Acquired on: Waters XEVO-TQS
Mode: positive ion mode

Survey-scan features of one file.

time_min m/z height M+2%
3.16 160.048 1.3e7 -
3.16 142.250 1.2e7 -
3.16 200.509 1.2e7 -
3.16 225.733 1.1e7 -
3.16 81.171 1.0e7 -
3.16 199.933 1.0e7 -
3.16 143.018 9.7e6 -
3.16 203.070 9.5e6 -
3.16 160.240 8.9e6 -
3.16 224.581 8.3e6 -
3.22 200.701 2.0e7 -
3.22 141.802 1.8e7 -
3.22 182.584 1.7e7 -
3.22 141.738 1.6e7 -
3.22 201.854 1.4e7 -
3.22 124.259 1.3e7 -
3.22 325.921 1.2e7 -
3.22 159.856 1.2e7 -
3.22 280.853 1.2e7 -
3.22 199.421 1.2e7 -
3.22 159.792 1.2e7 -
3.22 201.726 1.2e7 -
3.22 124.323 1.1e7 -
3.22 141.545 1.0e7 -
3.22 159.600 9.8e6 -
3.22 203.966 9.3e6 -
3.27 199.101 5.1e7 -
3.27 201.022 2.7e7 -
3.27 159.728 1.1e7 -
3.27 203.902 9.4e6 -
3.27 202.942 9.2e6 -
3.27 202.878 9.1e6 -
3.27 225.669 9.0e6 -
3.32 201.214 2.2e7 -
3.32 202.046 1.5e7 -
3.32 159.984 1.3e7 -
3.32 323.489 1.1e7 -
3.32 199.741 1.1e7 -
3.32 137.256 1.0e7 -
3.32 202.302 9.9e6 -
